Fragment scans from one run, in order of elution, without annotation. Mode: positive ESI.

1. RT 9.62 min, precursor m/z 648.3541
strong (>30%): 629.0012 629.3390 629.6718 648.3566
medium (5-30%): 337.2346 628.6467 629.9973 646.6793
weak (<5%): 159.0225 630.6771

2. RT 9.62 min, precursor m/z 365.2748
strong (>30%): 365.2750
medium (5-30%): 91.0106 159.0241 227.0376
weak (<5%): 163.0555 228.0401 243.1928 252.9737 363.3217 363.3808

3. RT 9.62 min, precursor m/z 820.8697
strong (>30%): 820.8691
medium (5-30%): 159.0231 217.0052 227.0398 797.8495 818.3864 818.9036
weak (<5%): 768.8281 817.8445 818.2617

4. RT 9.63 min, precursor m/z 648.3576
strong (>30%): 629.0018 629.3356 648.3580
medium (5-30%): 337.2345 629.6704 646.6780
weak (<5%): 227.0392 305.9870 338.2402 628.6486

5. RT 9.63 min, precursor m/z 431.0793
strong (>30%): 91.0121 159.0251 227.0376
medium (5-30%): 429.4473 429.4775

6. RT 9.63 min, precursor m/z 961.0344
strong (>30%): 932.0031 932.5077 961.0333
medium (5-30%): 227.0390 930.9757 931.4767 933.0097 958.5536 959.0512 959.5254

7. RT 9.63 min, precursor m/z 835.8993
strong (>30%): 227.0362 835.8967
medium (5-30%): 91.0103 159.0230 295.0485 363.0630 431.0843 499.0857 567.1088 783.8165

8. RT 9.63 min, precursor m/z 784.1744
strong (>30%): 784.1694
medium (5-30%): 87.0758 159.0228 184.9585 227.0425 782.5140
weak (<5%): 448.0707 780.8140 782.0410 782.5869

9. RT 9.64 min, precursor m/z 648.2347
strong (>30%): 648.2347
medium (5-30%): 337.1659 628.8802 629.2174 629.5566
weak (<5%): 158.9949 226.9904 629.8874 646.2460 646.5584

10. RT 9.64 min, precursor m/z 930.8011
strong (>30%): 930.8005
medium (5-30%): 226.9959 907.7893 908.2996 908.7979 928.3274 928.8181
weak (<5%): 158.9957 795.6992 879.2625

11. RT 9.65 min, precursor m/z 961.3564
strong (>30%): 931.8195 959.8445 961.3535
medium (5-30%): 226.9968 930.8002 931.3062 932.3293 932.8314 933.3323 958.3672

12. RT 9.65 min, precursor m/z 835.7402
strong (>30%): 226.9952 835.7405
medium (5-30%): 158.9911 363.0020 430.9977 498.9944 567.0038 703.0038 784.3589 833.2499

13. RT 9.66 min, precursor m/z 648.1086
strong (>30%): 648.1084
medium (5-30%): 337.1053 628.7621 629.0941
weak (<5%): 117.0905 226.9487 305.8700 628.4158 629.4304 646.4227

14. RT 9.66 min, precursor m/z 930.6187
strong (>30%): 930.6212
medium (5-30%): 226.9506 907.6136 908.1246 908.6199 928.1442 928.6391
weak (<5%): 87.0434 158.9624 909.1402

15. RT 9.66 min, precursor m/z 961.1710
strong (>30%): 961.1699
medium (5-30%): 930.6179 931.1143 931.6401 932.1412 959.6591
weak (<5%): 226.9551 907.6263 932.6430 958.6818

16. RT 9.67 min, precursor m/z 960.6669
strong (>30%): 960.6673
medium (5-30%): 930.6168 931.6299
weak (<5%): 226.9514 430.9185 931.1281 932.1305 958.1370 958.1923 958.6885

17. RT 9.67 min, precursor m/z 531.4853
strong (>30%): 226.9473 531.4877
medium (5-30%): 90.9774 158.9637
weak (<5%): 227.9577 464.9936 529.3641

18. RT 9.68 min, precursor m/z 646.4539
strong (>30%): 305.8743 331.2061 337.1068 389.2535 447.2936 503.3165 505.3335 563.3785 628.7624 646.4458

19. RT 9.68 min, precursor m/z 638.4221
strong (>30%): 226.9499 638.4280
medium (5-30%): 81.0311 117.0915 158.9639 362.9260 430.9132 467.3034 525.3512 635.4327

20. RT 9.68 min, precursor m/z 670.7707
strong (>30%): 648.1142 648.4434 648.7740
medium (5-30%): 158.9645 226.9512 430.9147 647.4324 647.7678 649.1143 649.4510

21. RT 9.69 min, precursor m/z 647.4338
strong (>30%): 647.4354
medium (5-30%): 175.1303 337.1049 563.3727 628.7645
weak (<5%): 267.1763 302.2083 305.8704 621.4160 629.0911

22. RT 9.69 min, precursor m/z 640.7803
strong (>30%): 638.0944 638.4261 638.7598
medium (5-30%): 117.0899 267.1798 336.9238 447.2906 637.4205 637.7627 639.0972

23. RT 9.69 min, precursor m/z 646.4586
strong (>30%): 81.0295 99.0806 305.8719 313.1991 389.2441 447.2968 467.3073 554.3745 563.3773 621.4139

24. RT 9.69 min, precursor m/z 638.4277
strong (>30%): 638.4271
medium (5-30%): 90.9779 99.0795 158.9657 226.9512 247.8313 362.9215 409.2669 430.9149 467.3067

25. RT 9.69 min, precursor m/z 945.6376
strong (>30%): 945.6398
medium (5-30%): 117.0898 226.9495 922.6392 923.1261 923.6255
weak (<5%): 430.9152 621.4149 943.1472 943.6610

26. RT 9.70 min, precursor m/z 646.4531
strong (>30%): 117.0911 186.1221 215.1395 267.1739 305.8704 325.2156 337.0999 389.2501 438.2876 621.4207

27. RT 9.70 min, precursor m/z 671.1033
strong (>30%): 648.1085 648.4425 648.7762
medium (5-30%): 158.9672 226.9518 647.4457 647.7693 649.1070 649.4414 669.4288

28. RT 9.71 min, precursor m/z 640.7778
strong (>30%): 638.0933 638.4277 638.7596
medium (5-30%): 233.1727 267.1744 447.2951 496.3310 505.3357 637.7473 639.1003

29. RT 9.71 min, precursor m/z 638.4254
strong (>30%): 638.4275
medium (5-30%): 81.0317 117.0893 186.1180 226.9499 247.8295 267.1809 273.1881 409.2641 430.9153

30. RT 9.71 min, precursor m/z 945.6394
strong (>30%): 945.6397
medium (5-30%): 226.9500 922.6326 923.1401 923.6508 943.1642 943.6605
weak (<5%): 621.4315 737.5070 924.1465

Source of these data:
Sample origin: Homo sapiens
MS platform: maXis
Material: feces
Data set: Danone fermentation study
Accession: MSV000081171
